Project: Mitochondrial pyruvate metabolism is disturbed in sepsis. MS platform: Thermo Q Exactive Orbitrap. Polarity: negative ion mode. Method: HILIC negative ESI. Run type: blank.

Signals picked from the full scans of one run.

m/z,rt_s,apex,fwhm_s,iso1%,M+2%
220.976,522,6.2e5,70,-,-
301.980,522,5.8e5,25,-,-
361.003,522,3.9e5,28,-,-
287.993,522,3.5e5,50,-,-
249.977,522,3.1e5,179,-,-
177.958,522,3.1e5,127,-,-
214.906,522,3.1e5,97,-,-
185.007,522,3.1e5,27,-,-
233.994,523,6.1e5,38,-,-
199.028,523,5.1e5,39,-,-
222.953,523,4.7e5,98,-,-
334.079,523,4.3e5,90,-,-
276.985,523,3.8e5,40,-,-
262.970,523,7.8e5,88,-,-
207.952,523,7.0e5,172,-,-
317.980,523,6.2e5,78,-,-
320.950,523,4.2e5,25,-,-
102.056,523,3.6e5,208,-,-
91.921,523,3.2e5,112,-,-
263.968,524,6.4e5,25,-,-
279.001,524,5.0e5,54,-,-
106.919,524,3.3e5,36,-,-
232.996,525,4.7e5,76,-,-
192.955,525,4.1e5,51,-,-
481.982,525,3.6e5,68,-,-
345.970,525,3.6e5,32,-,-
362.001,525,3.4e5,38,-,-
410.937,525,3.3e5,162,-,-
368.152,526,1.3e6,8,-,-
335.077,526,8.7e5,75,-,-
319.952,526,3.9e5,28,-,-
209.953,526,3.1e5,58,-,-
218.980,526,1.6e6,65,-,-
192.945,526,5.3e5,25,-,-
167.035,526,4.9e5,94,-,-
223.950,526,3.8e5,127,-,-
232.975,526,3.2e5,61,-,-
218.958,526,3.1e5,83,-,-
89.024,527,1.1e7,51,-,-
87.009,527,9.1e6,44,-,-
119.035,527,6.6e6,62,-,-
117.056,527,4.4e6,44,-,-
113.024,527,2.9e6,101,-,-
99.009,527,1.7e6,12,-,-
236.979,527,6.7e5,151,-,-
204.965,527,5.3e5,54,-,-
411.934,527,5.3e5,163,-,-
291.988,527,4.1e5,58,-,-
127.001,529,5.7e6,209,3,-
318.227,529,5.2e6,87,16,-
304.212,529,1.4e6,6,17,-
209.004,529,4.0e5,185,-,-
197.022,530,7.4e5,11,-,-
295.928,530,4.2e5,24,-,-
153.924,530,3.3e5,8,-,-
189.882,531,1.2e6,6,-,-
294.183,531,1.0e6,7,20,34
184.906,531,6.9e5,8,-,-
128.871,531,4.6e5,6,-,-
125.892,531,4.3e5,9,-,-
272.136,531,4.0e5,6,-,-
115.921,531,7.9e6,3,-,-
211.929,531,6.3e6,11,4,31
210.931,531,2.9e6,8,6,26
187.885,531,2.0e6,6,-,-
321.230,531,8.4e5,10,18,36
270.139,531,6.5e5,5,-,-
130.868,531,3.4e5,5,-,-
186.887,531,3.1e5,5,-,-
127.874,531,3.1e5,5,-,-
232.087,532,4.3e5,6,-,-
234.084,532,3.1e5,5,-,-
214.924,533,5.0e5,8,-,-
116.972,533,1.8e6,12,-,-
298.141,533,9.6e5,12,-,-
215.032,533,5.2e5,9,-,-
165.837,533,5.0e5,6,-,-
196.092,533,4.9e5,28,-,-
212.928,533,4.4e5,9,-,-
292.095,533,4.0e5,17,-,-
124.895,533,3.2e5,6,-,-
293.931,534,1.4e6,10,-,-
118.970,534,6.4e5,9,-,-
163.840,534,6.3e5,6,-,-
195.934,534,3.1e5,27,-,-
300.138,534,3.1e5,17,-,-
115.921,534,1.2e7,3,-,-
72.993,534,1.7e6,183,-,-
194.095,534,1.4e6,148,-,-
130.957,534,7.7e5,9,-,-
160.999,534,4.5e5,34,-,-
346.294,536,7.1e5,14,-,-
338.141,537,7.0e5,86,-,-
154.996,537,6.3e5,160,-,-
155.035,540,3.7e5,81,-,-
221.083,541,1.1e6,12,-,-
138.077,541,7.0e5,12,-,-
199.022,541,4.9e5,11,-,-
195.051,541,3.8e5,72,-,-
138.074,542,2.6e6,12,-,-
137.068,542,6.6e5,11,-,-
205.963,542,4.6e5,16,-,-
128.035,543,2.3e6,266,-,-
171.028,543,1.5e6,76,-,-
183.066,543,8.5e5,69,-,-
155.035,543,4.3e5,5,-,-
181.072,543,3.1e5,419,-,-
156.001,544,7.7e5,127,-,-
218.898,544,3.9e5,87,-,-
215.053,544,3.1e5,38,-,-
155.035,547,4.6e5,6,-,-
183.066,551,1.0e6,7,-,-
146.046,551,1.8e6,166,-,-
199.022,551,5.9e5,12,-,-
164.072,552,4.4e5,196,-,-
229.069,552,3.6e5,34,-,-
155.035,553,3.4e5,2,-,-
183.066,554,8.8e5,10,-,-
118.030,554,7.8e5,772,-,-
199.028,554,4.7e5,113,-,-
119.035,555,9.0e6,32,-,-
267.045,555,5.1e5,105,-,-
96.970,557,8.2e6,97,-,-
78.959,557,1.5e6,106,-,-
127.997,557,3.3e5,121,-,-
132.030,558,4.0e5,141,-,-
188.129,559,4.5e5,145,-,-
345.274,559,6.9e5,83,-,-
173.104,559,4.0e5,103,-,-
157.012,561,1.6e6,100,-,-
90.028,561,6.3e5,138,-,-
155.035,561,5.0e5,9,-,-
100.004,563,7.1e5,197,-,-
111.009,563,2.2e6,248,-,-
105.019,563,8.2e5,178,-,-
183.066,565,1.0e6,8,-,-
147.030,565,6.4e5,36,-,-
146.966,565,3.4e5,3,-,-
240.870,566,1.4e6,130,-,-
303.236,566,3.2e5,125,-,-
94.981,568,3.6e6,206,-,-
146.966,568,4.0e5,5,-,-
139.038,569,1.0e6,51,-,-
158.893,569,8.8e5,43,-,-
240.124,569,3.4e5,42,-,-
204.904,570,1.1e6,139,-,-
130.051,570,7.5e5,247,-,-
173.093,570,3.5e5,121,-,-
234.872,570,8.7e5,125,-,-
236.870,570,5.8e5,112,-,-
162.893,571,2.4e6,173,-,-
145.062,573,1.3e6,159,-,-
155.035,574,5.0e5,9,-,-
164.895,574,9.6e5,174,-,-
310.105,575,5.3e5,77,-,-
146.966,577,4.2e5,8,-,-
302.232,578,1.7e6,176,-,-
161.046,579,1.2e7,5,-,-
136.040,579,1.1e6,498,-,-
349.196,579,3.3e5,105,-,-
209.045,579,3.1e5,156,-,-
183.066,580,9.7e5,8,-,-
217.899,580,3.8e5,107,-,-
214.900,580,3.4e5,81,-,-
173.045,581,5.1e5,288,-,-
274.129,582,8.0e5,85,-,-
171.020,582,3.7e5,264,-,-
206.967,582,3.5e5,69,-,-
155.035,583,4.9e5,7,-,-
161.894,583,1.0e6,162,-,-
202.903,583,8.0e5,128,-,-
201.038,583,6.2e5,102,-,-
200.903,583,4.4e5,125,-,-
238.869,585,1.0e6,129,-,-
237.871,585,9.4e5,124,-,-
158.893,585,8.4e5,7,-,-
227.148,586,7.5e5,170,-,-
120.038,586,4.6e5,171,-,-
158.893,587,8.6e5,4,-,-
206.906,587,5.2e5,125,-,-
229.069,587,3.5e5,66,-,-
240.123,587,3.2e5,14,-,-
169.051,587,9.6e5,150,-,-
119.025,589,4.8e5,239,-,-
119.947,589,3.1e5,116,-,-
159.894,589,1.5e6,176,-,-
346.222,591,3.1e5,65,-,-
203.904,593,4.8e5,118,-,-
169.062,593,1.0e6,239,-,-
156.895,594,1.4e6,174,-,-
201.904,594,7.5e5,130,-,-
119.035,595,1.0e7,151,-,-
122.025,595,6.7e6,99,-,-
171.030,595,1.3e6,99,-,-
185.007,595,8.0e5,68,-,-
144.967,595,6.3e5,58,-,-
131.035,596,5.9e6,123,-,-
125.024,596,1.2e6,35,-,-
183.066,596,1.0e6,15,-,-
198.905,596,6.8e5,134,-,-
184.007,596,4.8e5,164,-,-
134.895,596,3.3e5,69,-,-
142.944,596,3.1e5,141,-,-
147.030,596,6.1e5,32,-,-
251.014,597,7.3e5,132,-,-
155.035,597,4.8e5,17,-,-
137.024,598,1.2e6,245,-,-
220.898,598,5.4e5,119,-,-
127.015,598,5.2e5,192,-,-
240.124,598,3.2e5,12,-,-
199.022,600,6.2e5,105,-,-
239.871,600,5.6e5,111,-,-
98.025,601,8.5e5,233,-,-
226.144,601,5.7e6,226,-,-
160.893,601,1.7e6,161,-,-
201.957,602,4.7e5,172,-,-
183.066,603,9.2e5,5,-,-
155.035,604,4.6e5,13,-,-
242.872,605,5.7e5,129,-,-
213.038,605,1.6e6,123,-,-
125.024,605,1.1e6,5,-,-
158.893,605,8.6e5,8,-,-
110.025,605,8.0e5,209,-,-
123.028,605,5.0e5,163,-,-
240.123,605,3.2e5,16,-,-
199.059,608,7.5e5,83,-,-
158.893,609,7.5e5,5,-,-
223.061,612,9.9e5,258,-,-
146.966,612,5.7e5,7,-,-
158.893,614,7.9e5,5,-,-
174.020,614,4.3e5,214,-,-
185.043,615,5.3e6,127,7,-
125.024,615,1.1e6,8,-,-
158.893,617,8.1e5,5,-,-
183.066,619,9.9e5,25,-,-
146.966,619,7.3e5,8,-,-
240.124,619,3.2e5,15,-,-
188.017,620,7.0e5,88,-,-
130.944,620,1.1e7,87,-,-
117.056,620,8.0e6,104,-,-
210.090,620,1.0e6,130,-,-
155.035,620,4.3e5,3,-,-
212.087,620,3.2e5,125,-,-
172.909,620,3.1e5,233,-,-
123.009,621,5.4e5,270,-,-
155.035,623,3.9e5,2,-,-
158.893,624,7.4e5,8,-,-
143.991,625,1.9e6,128,-,-
155.035,625,4.8e5,3,-,-
232.118,626,3.8e5,373,-,-
115.040,627,6.7e6,151,-,-
193.050,628,5.1e5,221,-,-
146.054,628,3.3e5,238,-,-
172.062,629,4.9e5,287,-,-
155.035,629,4.8e5,7,-,-
125.024,630,1.2e6,14,-,-
158.893,630,7.4e5,4,-,-
176.909,631,7.9e5,254,-,-
240.124,631,3.6e5,6,-,-
183.066,632,1.0e6,5,-,-
240.124,635,3.3e5,4,-,-
155.035,635,4.8e5,3,-,-
146.966,636,9.0e5,13,-,-
324.176,638,3.5e5,62,-,-
155.035,639,5.5e5,6,-,-
146.966,639,1.1e6,6,-,-
86.061,639,7.8e5,186,-,-
158.893,640,7.3e5,3,-,-
178.911,642,3.3e5,196,-,-
117.056,643,8.9e6,88,6,-
171.986,643,2.0e6,54,-,-
174.908,643,5.5e5,265,-,-
131.035,643,6.2e6,33,-,-
133.051,643,5.4e6,188,-,-
151.040,643,2.0e6,293,9,-
195.066,643,1.5e6,261,-,-
125.024,643,1.3e6,260,-,-
183.066,643,1.1e6,9,-,-
139.040,643,7.8e5,229,-,-
158.893,643,7.3e5,8,-,-
181.051,643,6.6e5,295,-,-
167.035,643,6.3e5,145,-,-
165.056,644,8.9e5,197,-,-
147.030,644,6.0e5,29,-,-
177.056,644,5.4e5,186,-,-
124.984,644,3.9e5,54,-,-
161.914,645,1.4e6,72,-,-
146.966,645,1.1e6,14,-,-
205.071,647,1.5e6,109,-,-
234.134,647,1.9e6,202,11,-
182.996,649,6.0e5,68,-,-
155.035,651,6.7e5,8,-,-
183.066,651,1.0e6,12,-,-
199.061,653,4.5e5,237,-,-
197.006,653,2.2e6,55,-,-
158.893,653,6.9e5,92,-,-
175.910,654,3.2e5,229,-,-
170.015,654,3.3e5,130,-,-
418.225,656,4.5e5,51,-,-
89.013,656,3.5e5,63,-,-
169.051,657,8.3e5,8,-,-
146.966,657,9.3e5,16,-,-
262.129,657,3.6e5,62,-,-
169.012,658,6.5e6,136,-,-
162.020,658,1.0e6,268,-,-
186.150,658,4.7e5,161,-,-
173.909,659,5.0e5,267,-,-
353.160,662,9.1e5,179,-,-
183.066,666,9.8e5,274,-,-
155.035,666,7.3e5,16,-,-
92.975,668,4.2e5,147,-,-
390.230,675,1.2e6,161,-,-
155.035,677,6.9e5,5,-,-
147.030,677,6.2e5,65,-,-
130.944,678,1.2e7,55,-,-
170.910,678,5.1e5,215,-,-
188.093,682,2.2e6,234,10,-
158.046,684,1.0e6,172,-,-
88.004,686,6.8e5,164,-,-
155.035,686,6.7e5,6,-,-
286.089,687,3.1e5,29,-,-
155.035,688,6.5e5,2,-,-
205.091,690,1.3e6,38,-,-
189.040,695,3.3e5,81,-,-
153.019,696,5.4e5,58,-,-
99.009,698,2.8e6,35,-,-
131.035,699,6.8e6,82,6,-
203.056,699,3.0e6,66,-,-
155.035,699,9.1e5,13,-,-
170.046,699,3.2e5,120,-,-
164.889,700,3.7e5,144,-,-
160.062,702,1.3e6,89,-,-
126.056,702,5.6e5,107,-,-
142.051,702,1.9e6,107,-,-
156.067,702,1.5e6,66,-,-
184.061,706,3.7e6,58,10,-
155.035,706,8.8e5,28,-,-
166.087,706,3.6e6,1142,-,-
224.092,708,4.3e5,168,-,-
227.053,709,3.2e5,69,-,-
100.934,709,8.5e6,184,-,-
167.091,709,3.6e5,346,-,-
200.165,713,2.3e6,105,-,-
211.022,713,6.9e5,80,-,-
139.004,713,3.1e5,39,-,-
123.045,716,1.2e6,80,-,-
185.045,716,1.1e6,121,-,-
116.035,716,1.0e6,209,-,-
213.078,716,9.5e5,52,-,-
141.019,716,6.4e5,8,-,-
186.002,716,3.6e5,56,-,-
197.012,716,4.0e5,63,-,-
214.071,716,4.0e5,58,-,-
432.241,721,3.2e5,52,-,-
213.078,721,1.0e6,4,-,-
129.056,723,9.7e6,20,7,-
111.045,724,6.8e5,147,-,-
211.058,724,4.6e5,21,-,-
213.078,725,9.3e5,3,-,-
200.056,725,4.2e5,147,-,-
167.020,725,3.2e5,102,-,-
170.082,726,3.2e6,297,-,-
227.041,726,6.7e5,144,-,-
233.102,726,6.1e5,72,-,-
213.078,729,1.0e6,6,-,-
75.009,731,8.0e6,14,-,-
99.045,731,1.2e6,100,-,-
109.066,732,4.1e5,46,-,-
220.082,732,1.0e6,46,-,-
218.103,733,4.0e6,23,10,-
213.078,734,1.1e6,3,-,-
116.921,736,3.9e6,183,-,-
234.098,736,2.4e6,42,-,-
203.075,736,2.2e6,45,-,-
189.077,736,1.7e6,77,-,-
213.078,736,1.1e6,3,-,-
187.061,736,3.3e6,73,9,-
350.162,736,3.6e5,160,-,-
139.040,737,6.3e5,11,-,-
147.030,737,5.6e5,6,-,-
113.024,738,4.6e6,208,-,-
103.029,738,4.2e5,52,-,-
214.072,738,4.0e5,6,-,-
216.160,738,3.2e5,215,-,-
100.934,740,8.6e6,277,-,-
352.156,740,6.5e6,192,-,-
213.078,740,1.1e6,3,-,-
183.027,740,4.7e6,61,7,-
147.066,740,1.9e6,64,-,-
225.038,740,7.9e5,48,-,-
265.030,740,4.1e5,51,-,-
344.169,742,3.2e5,52,-,-
103.040,744,1.1e7,44,-,-
75.009,744,7.2e6,44,-,-
89.024,744,6.2e6,44,-,-
213.078,744,1.2e6,5,-,-
147.030,744,5.9e5,9,-,-
218.139,747,7.6e6,220,-,-
353.156,749,4.0e5,76,-,-
167.035,751,5.3e5,109,-,-
